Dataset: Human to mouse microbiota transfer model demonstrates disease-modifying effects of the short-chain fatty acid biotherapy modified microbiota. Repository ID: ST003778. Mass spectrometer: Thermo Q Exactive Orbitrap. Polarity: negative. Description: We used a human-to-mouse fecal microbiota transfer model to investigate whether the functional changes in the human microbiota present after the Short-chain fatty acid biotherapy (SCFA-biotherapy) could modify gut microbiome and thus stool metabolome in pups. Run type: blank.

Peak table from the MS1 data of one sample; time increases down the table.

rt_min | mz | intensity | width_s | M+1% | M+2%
27.86 | 162.0557 | 4.1e4 | 18 | - | -
27.86 | 96.9846 | 3.5e4 | 19 | - | -
27.87 | 416.8411 | 9.8e4 | 27 | - | -
27.87 | 85.0292 | 3.4e4 | 5 | - | -
27.87 | 127.0762 | 3.3e4 | 6 | - | -
27.89 | 164.8996 | 5.4e4 | 32 | - | -
27.90 | 142.9170 | 4.6e4 | 11 | - | -
27.90 | 440.8864 | 4.2e4 | 7 | - | -
27.90 | 140.0715 | 4.2e4 | 28 | - | -
27.92 | 117.0554 | 5.9e4 | 58 | - | -
27.92 | 434.8420 | 5.7e4 | 32 | - | -
27.92 | 267.0255 | 4.8e4 | 6 | - | -
27.92 | 97.0405 | 3.4e4 | 5 | - | -
27.93 | 160.0614 | 6.0e4 | 7 | - | -
27.93 | 187.9925 | 5.7e4 | 7 | - | -
27.93 | 222.0768 | 3.6e4 | 6 | - | -
27.95 | 246.9294 | 6.4e4 | 27 | - | -
27.95 | 394.8510 | 6.1e4 | 21 | - | -
27.95 | 508.0278 | 3.7e4 | 6 | - | -
27.96 | 484.8479 | 4.2e4 | 9 | - | -
27.96 | 144.9810 | 3.8e4 | 8 | - | -
28.00 | 255.1963 | 5.8e4 | 8 | - | -
28.00 | 96.9880 | 3.6e4 | 6 | - | -
28.01 | 198.9540 | 3.6e4 | 7 | - | -
28.03 | 283.2474 | 6.0e4 | 14 | - | -
28.04 | 163.0510 | 8.3e4 | 32 | - | -
28.04 | 111.0560 | 6.9e4 | 10 | - | -
28.04 | 261.1496 | 4.5e4 | 14 | - | -
28.04 | 492.8719 | 4.3e4 | 9 | - | -
28.04 | 287.1612 | 3.6e4 | 10 | - | -
28.06 | 180.9578 | 8.3e4 | 53 | - | -
28.06 | 130.0506 | 4.3e4 | 14 | - | -
28.06 | 134.9609 | 4.0e4 | 15 | - | -
28.07 | 250.9928 | 6.1e4 | 15 | - | -
28.07 | 204.9991 | 5.5e4 | 8 | - | -
28.07 | 182.0093 | 5.0e4 | 16 | - | -
28.07 | 508.0290 | 4.5e4 | 12 | - | -
28.09 | 500.8184 | 4.8e4 | 19 | - | -
28.10 | 255.2049 | 9.0e4 | 16 | - | -
28.12 | 784.4613 | 5.3e4 | 15 | - | -
28.12 | 129.0191 | 4.0e4 | 6 | - | -
28.13 | 294.1346 | 5.5e4 | 31 | - | -
28.13 | 101.9888 | 5.4e4 | 8 | - | -
28.15 | 140.9654 | 8.7e4 | 47 | - | -
28.15 | 167.9314 | 4.6e4 | 7 | - | -
28.15 | 87.8577 | 3.3e4 | 9 | - | -
28.16 | 94.9835 | 6.1e4 | 29 | - | -
28.16 | 87.8554 | 4.8e4 | 36 | - | -
28.16 | 738.5122 | 4.5e4 | 8 | - | -
28.16 | 144.0662 | 4.1e4 | 9 | - | -
28.18 | 100.0402 | 6.8e4 | 31 | - | -
28.18 | 248.0796 | 5.7e4 | 8 | - | -
28.18 | 222.0768 | 5.0e4 | 13 | - | -
28.18 | 166.0483 | 3.0e4 | 9 | - | -
28.20 | 107.9339 | 7.4e4 | 38 | - | -
28.20 | 903.6608 | 6.9e4 | 10 | - | -
28.20 | 283.2519 | 5.6e4 | 13 | - | -
28.20 | 124.0013 | 5.5e4 | 13 | - | -
28.21 | 204.9997 | 8.8e4 | 4 | - | -
28.21 | 417.9746 | 6.9e4 | 55 | - | -
28.21 | 154.9421 | 6.2e4 | 5 | - | -
28.21 | 140.9190 | 4.4e4 | 14 | - | -
28.23 | 127.0510 | 8.6e4 | 11 | - | -
28.23 | 99.0198 | 8.2e4 | 5 | - | -
28.23 | 112.0401 | 5.9e4 | 13 | - | -
28.23 | 114.0195 | 4.6e4 | 10 | - | -
28.24 | 136.0401 | 5.8e4 | 27 | - | -
28.24 | 165.0190 | 5.6e4 | 42 | - | -
28.26 | 579.2742 | 9.2e4 | 47 | - | -
28.26 | 155.0824 | 5.0e4 | 31 | - | -
28.26 | 85.9993 | 4.5e4 | 6 | - | -
28.27 | 225.1518 | 7.8e4 | 17 | - | -
28.27 | 141.0192 | 5.3e4 | 4 | - | -
28.27 | 127.0398 | 4.6e4 | 11 | - | -
28.29 | 276.1964 | 8.3e4 | 9 | - | -
28.29 | 517.2735 | 6.2e4 | 23 | - | -
28.29 | 136.8626 | 5.2e4 | 35 | - | -
28.29 | 154.0510 | 4.1e4 | 6 | - | -
28.29 | 127.0762 | 4.1e4 | 6 | - | -
28.30 | 207.1389 | 5.6e4 | 30 | - | -
28.30 | 144.9697 | 4.3e4 | 9 | - | -
28.32 | 249.1493 | 6.1e4 | 18 | - | -
28.33 | 454.3368 | 8.9e4 | 38 | - | -
28.33 | 382.2057 | 5.8e4 | 35 | - | -
28.33 | 286.1770 | 5.4e4 | 12 | - | -
28.33 | 283.2521 | 5.0e4 | 9 | - | -
28.36 | 823.4766 | 6.4e4 | 19 | - | -
28.36 | 739.5499 | 5.5e4 | 22 | - | -
28.36 | 601.2554 | 4.6e4 | 10 | - | -
28.36 | 92.0655 | 4.5e4 | 28 | - | -
28.36 | 170.0817 | 4.1e4 | 6 | - | -
28.38 | 716.4708 | 9.7e4 | 26 | - | -
28.38 | 506.8314 | 8.8e4 | 19 | - | -
28.38 | 784.4612 | 7.7e4 | 29 | - | -
28.38 | 248.0793 | 6.3e4 | 24 | - | -
28.38 | 115.9394 | 4.5e4 | 9 | - | -
28.38 | 102.9897 | 3.4e4 | 9 | - | -
28.40 | 230.1546 | 1.1e5 | 57 | - | -
28.40 | 271.0609 | 8.7e4 | 36 | - | -
28.40 | 277.1812 | 8.6e4 | 46 | - | -
28.40 | 397.2254 | 7.1e4 | 40 | - | -
28.40 | 129.0191 | 5.3e4 | 18 | - | -
28.40 | 141.0191 | 5.2e4 | 42 | - | -
28.41 | 966.6636 | 5.6e4 | 9 | - | -
28.41 | 140.0715 | 5.0e4 | 10 | - | -
28.41 | 701.4814 | 3.8e4 | 6 | - | -
28.43 | 141.0918 | 5.8e4 | 33 | - | -
28.43 | 222.0767 | 5.3e4 | 19 | - | -
28.44 | 512.3439 | 1.1e5 | 23 | - | -
28.44 | 289.1594 | 5.4e4 | 32 | - | -
28.44 | 225.7956 | 5.3e4 | 31 | - | -
28.44 | 144.0452 | 4.2e4 | 14 | - | -
28.46 | 203.8687 | 8.9e4 | 55 | - | -
28.46 | 227.1660 | 8.9e4 | 23 | - | -
28.46 | 185.1543 | 6.9e4 | 51 | - | -
28.46 | 113.0354 | 6.3e4 | 33 | - | -
28.46 | 100.0402 | 5.2e4 | 7 | - | -
28.46 | 139.0397 | 4.8e4 | 26 | - | -
28.46 | 207.1496 | 4.6e4 | 25 | - | -
28.46 | 111.0561 | 4.0e4 | 18 | - | -
28.47 | 805.4414 | 8.0e4 | 24 | - | -
28.47 | 225.1838 | 5.4e4 | 5 | - | -
28.47 | 619.2921 | 5.1e4 | 9 | - | -
28.49 | 743.5023 | 6.2e4 | 21 | - | -
28.49 | 94.9772 | 5.9e4 | 20 | - | -
28.49 | 294.1343 | 5.4e4 | 30 | - | -
28.49 | 759.4194 | 4.8e4 | 19 | - | -
28.50 | 199.1337 | 6.7e4 | 14 | - | -
28.50 | 185.1053 | 6.0e4 | 6 | - | -
28.50 | 339.1995 | 5.1e4 | 19 | - | -
28.52 | 216.8301 | 1.1e5 | 39 | - | -
28.52 | 225.1520 | 7.7e4 | 22 | - | -
28.52 | 165.0407 | 3.8e4 | 9 | - | -
28.53 | 223.7978 | 9.6e4 | 49 | - | -
28.53 | 154.9421 | 5.0e4 | 30 | - | -
28.55 | 517.3318 | 1.0e5 | 33 | - | -
28.55 | 213.0313 | 8.9e4 | 38 | - | -
28.55 | 140.9191 | 6.5e4 | 33 | - | -
28.55 | 166.9833 | 4.0e4 | 22 | - | -
28.55 | 178.8148 | 3.6e4 | 8 | - | -
28.56 | 164.8996 | 5.2e4 | 8 | - | -
28.56 | 508.0297 | 4.7e4 | 23 | - | -
28.56 | 124.0012 | 4.6e4 | 20 | - | -
28.56 | 130.0507 | 3.8e4 | 23 | - | -
28.56 | 509.0238 | 3.5e4 | 8 | - | -
28.58 | 529.0080 | 7.5e4 | 21 | - | -
28.58 | 214.3367 | 4.9e4 | 6 | - | -
28.60 | 205.8668 | 7.6e4 | 49 | - | -
28.60 | 172.9577 | 3.2e4 | 6 | - | -
28.61 | 283.2473 | 6.3e4 | 38 | - | -
28.61 | 267.5268 | 6.1e4 | 10 | - | -
28.61 | 169.8492 | 4.3e4 | 22 | - | -
28.61 | 127.0761 | 3.6e4 | 9 | - | -
28.61 | 427.0692 | 3.5e4 | 15 | - | -
28.61 | 739.5498 | 3.1e4 | 11 | - | -
28.63 | 246.1493 | 5.5e4 | 19 | - | -
28.63 | 903.6619 | 4.8e4 | 8 | - | -
28.63 | 763.4654 | 3.8e4 | 6 | - | -
28.64 | 227.1926 | 6.8e4 | 6 | - | -
28.64 | 255.1966 | 6.5e4 | 14 | - | -
28.64 | 164.0714 | 5.8e4 | 16 | - | -
28.64 | 255.2767 | 4.5e4 | 19 | - | -
28.66 | 246.0199 | 7.1e4 | 20 | - | -
28.66 | 308.0029 | 6.2e4 | 19 | - | -
28.66 | 138.0558 | 5.1e4 | 37 | - | -
28.66 | 127.9479 | 4.7e4 | 56 | - | -
28.66 | 87.8557 | 3.5e4 | 26 | - | -
28.67 | 127.0400 | 5.4e4 | 12 | - | -
28.67 | 279.2170 | 4.3e4 | 7 | - | -
28.67 | 514.4507 | 4.3e4 | 7 | - | -
28.67 | 114.9320 | 4.0e4 | 12 | - | -
28.69 | 167.8364 | 4.1e4 | 11 | - | -
28.69 | 170.1182 | 4.0e4 | 12 | - | -
28.69 | 243.1964 | 3.6e4 | 9 | - | -
28.69 | 179.0561 | 3.6e4 | 13 | - | -
28.69 | 92.0651 | 3.4e4 | 10 | - | -
28.70 | 160.9112 | 4.4e4 | 7 | - | -
28.70 | 159.1023 | 4.1e4 | 7 | - | -
28.70 | 397.2260 | 4.0e4 | 14 | - | -
28.70 | 138.0307 | 3.4e4 | 8 | - | -
28.70 | 140.0350 | 3.3e4 | 16 | - | -
28.70 | 145.9784 | 3.1e4 | 29 | - | -
28.75 | 115.9394 | 4.4e4 | 17 | - | -
28.77 | 185.1053 | 6.1e4 | 11 | - | -
28.77 | 140.9334 | 3.8e4 | 43 | - | -
28.77 | 355.1872 | 2.9e4 | 34 | - | -
28.78 | 227.1925 | 4.0e4 | 7 | - | -
28.78 | 281.2324 | 3.1e4 | 6 | - | -
28.80 | 517.2739 | 3.7e4 | 10 | - | -
28.80 | 145.1232 | 3.2e4 | 7 | - | -
28.81 | 172.1058 | 4.2e4 | 9 | - | -
28.81 | 131.0712 | 3.6e4 | 10 | - | -
28.83 | 123.9885 | 8.2e4 | 56 | - | -
28.83 | 220.9359 | 4.7e4 | 93 | - | -
28.84 | 237.1112 | 4.0e4 | 23 | - | -
28.84 | 356.1707 | 2.9e4 | 55 | - | -
28.89 | 122.9464 | 3.3e4 | 32 | - | -
28.91 | 316.0444 | 3.1e4 | 22 | - | -
29.02 | 169.9284 | 1.2e5 | 51 | - | -
29.02 | 130.0409 | 5.5e4 | 18 | - | -
